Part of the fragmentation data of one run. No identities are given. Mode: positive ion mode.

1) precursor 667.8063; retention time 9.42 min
strong (>30%): 87.046 99.081 101.095 108.085 115.071 117.092 166.129 175.132 186.126 195.150 215.149 233.174 389.253 447.303 505.324 648.106 664.459 666.104

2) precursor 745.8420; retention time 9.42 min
strong (>30%): 745.839
medium (5-30%): 175.134 741.840 743.849 744.186
weak (<5%): 99.080 197.112 233.173 243.158 244.166 302.212 503.343 563.385 692.461 696.815 709.469 742.020 742.832

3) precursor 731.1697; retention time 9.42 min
strong (>30%): 731.163
medium (5-30%): 108.085 117.093 137.109 159.122 175.130 389.262 677.786 680.467 682.127 727.163 727.499 727.814 729.463
weak (<5%): 130.097 331.222 482.314 505.336

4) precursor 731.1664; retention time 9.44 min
strong (>30%): 731.162
medium (5-30%): 108.086 233.170 727.160 729.508
weak (<5%): 77.059 99.082 115.074 117.089 137.104 166.126 175.137 253.842 273.187 577.370 682.135 709.466 727.507

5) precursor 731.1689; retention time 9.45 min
strong (>30%): 731.160
medium (5-30%): 87.043 99.081 117.090 175.132 361.216 727.167 727.494
weak (<5%): 81.031 115.075 157.103 157.125 186.128 215.146 563.377 682.463 712.136 728.162

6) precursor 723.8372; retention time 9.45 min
strong (>30%): 99.081 101.095 115.076 117.092 175.132 247.829 409.268 667.452 720.806 721.152 721.483
medium (5-30%): 157.123 233.173 267.174 666.775 667.784 668.116 721.815

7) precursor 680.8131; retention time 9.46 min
strong (>30%): 99.078 108.085 115.075 117.090 137.105 175.132 186.123 233.173 266.181 273.182 447.290 505.343 563.373 621.419 677.450 677.781 678.127 680.818

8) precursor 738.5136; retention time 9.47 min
strong (>30%): 682.126 682.463 682.800 683.131
medium (5-30%): 81.031 99.080 115.078 117.092 175.133 233.173 287.184 325.215 389.256 497.324 497.821 735.500 735.826 736.156

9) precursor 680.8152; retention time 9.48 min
strong (>30%): 81.031 101.098 108.085 117.092 137.106 157.123 166.128 175.133 233.174 244.165 291.216 305.874 505.333 563.381 621.422 677.461 677.783 678.453

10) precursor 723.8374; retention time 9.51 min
strong (>30%): 117.091 667.456 667.786 668.114 721.139 721.479
medium (5-30%): 99.081 115.075 175.134 186.123 302.202 371.235 389.248 482.308 505.336 621.415 720.811 722.147

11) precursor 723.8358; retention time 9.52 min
strong (>30%): 667.455 667.790 668.123
medium (5-30%): 81.031 99.080 117.093 157.127 175.134 233.172 467.304 482.317 489.324 591.386 666.788 667.120 668.462 720.827 721.812

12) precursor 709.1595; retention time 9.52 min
strong (>30%): 99.081 117.091 157.105 166.127 175.131 267.178 438.283 447.297 467.815 503.326 518.341 540.352 619.397 706.138 706.468 706.808 707.135 707.473

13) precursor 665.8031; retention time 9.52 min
strong (>30%): 99.080 108.085 117.090 137.107 175.133 186.123 195.806 233.174 273.188 363.914 389.249 447.293 505.335 621.412 662.445 662.778 663.121 663.454

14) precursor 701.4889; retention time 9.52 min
strong (>30%): 175.132 697.810 698.140
medium (5-30%): 99.081 108.087 117.090 157.123 166.126 186.127 215.145 244.165 291.214 313.199 447.292 563.374 682.469 697.474 698.485

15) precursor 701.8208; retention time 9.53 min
strong (>30%): 701.810
medium (5-30%): 81.032 87.045 99.081 108.086 115.078 117.091 137.103 157.124 175.133 233.172 447.288 682.130 682.466 682.797 697.806 698.141 698.481

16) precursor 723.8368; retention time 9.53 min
strong (>30%): 99.081 117.092 667.452 667.794 668.124 721.482
medium (5-30%): 81.031 87.046 101.097 175.130 281.850 475.310 504.325 505.329 666.779 668.460 720.815 721.144

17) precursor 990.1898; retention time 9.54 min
strong (>30%): 990.188
medium (5-30%): 988.677
weak (<5%): 99.081 175.129 233.180 273.185 659.973 737.492 737.553 738.512 829.009 969.679 986.200 987.169 987.215 987.706 988.210 988.535

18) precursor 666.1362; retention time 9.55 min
strong (>30%): 99.080 108.086 117.091 137.104 157.124 175.133 186.125 215.155 233.174 306.202 389.253 438.786 505.331 563.377 621.417 663.119 663.462 666.129

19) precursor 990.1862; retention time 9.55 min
strong (>30%): 990.189
medium (5-30%): 988.681
weak (<5%): 117.086 186.127 224.171 244.163 281.756 343.277 621.417 679.457 795.548 909.630 986.726 987.211 987.711 987.932 988.210 988.469

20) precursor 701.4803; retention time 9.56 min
strong (>30%): 701.477
medium (5-30%): 99.080 108.086 115.075 117.092 175.133 186.123 195.150 233.175 273.186 697.807 698.147
weak (<5%): 101.097 166.127 215.148 237.158 244.165 697.494

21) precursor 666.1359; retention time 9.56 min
strong (>30%): 99.080 117.090 166.124 175.134 186.122 215.143 233.175 244.165 247.829 305.870 389.249 409.271 447.289 563.378 622.425 662.800 663.183 666.130

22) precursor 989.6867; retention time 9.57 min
strong (>30%): 989.685
weak (<5%): 117.091 197.150 228.122 505.331 563.385 583.401 621.432 679.452 716.119 737.512 851.598 873.272 911.632 912.621 987.147 987.201 987.701

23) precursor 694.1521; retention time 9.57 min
strong (>30%): 117.091 157.120 175.132 233.172 447.289 691.461 691.792 692.127 692.463
medium (5-30%): 235.159 243.157 371.240 389.250 431.274 496.333 525.351 668.116 679.453

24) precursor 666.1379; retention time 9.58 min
strong (>30%): 99.080 108.087 117.090 175.130 186.123 215.146 233.175 247.830 267.177 273.186 325.222 438.286 447.296 467.303 503.326 505.325 563.376 621.419

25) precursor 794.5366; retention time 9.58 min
strong (>30%): 794.536
medium (5-30%): 115.075 117.092 175.131 715.479 792.050 792.541 792.885
weak (<5%): 157.128 186.126 273.185 495.317 735.833 746.179 790.550 791.534 792.610 793.017

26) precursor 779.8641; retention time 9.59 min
strong (>30%): 779.861
medium (5-30%): 108.088 175.134 775.858 777.879 778.199 778.228
weak (<5%): 117.093 233.171 431.272 505.335 725.838 726.063 726.159 731.181 776.198 777.055 777.541

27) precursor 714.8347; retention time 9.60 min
strong (>30%): 108.087 117.090 137.105 157.123 159.140 166.126 175.131 186.123 233.176 371.237 389.250 576.389 667.451 667.808 711.146 711.483 711.806 714.832

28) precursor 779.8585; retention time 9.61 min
strong (>30%): 779.860
medium (5-30%): 117.091 775.860 777.527 777.866 778.208
weak (<5%): 99.079 215.143 273.695 503.328 540.358 598.396 667.458 667.799 716.166 725.809 731.153 737.495

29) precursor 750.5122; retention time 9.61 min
strong (>30%): 746.504 750.508
medium (5-30%): 175.135 186.130 267.181 273.183 325.219 668.462 731.165 731.498 737.512 746.171 746.840 747.172 748.519 748.852
weak (<5%): 621.417 701.476

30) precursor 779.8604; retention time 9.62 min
strong (>30%): 779.859
weak (<5%): 89.061 99.080 163.096 175.128 233.173 315.885 504.360 564.383 622.417 725.482 725.830 731.160 776.189 776.235 776.541 777.862 778.192
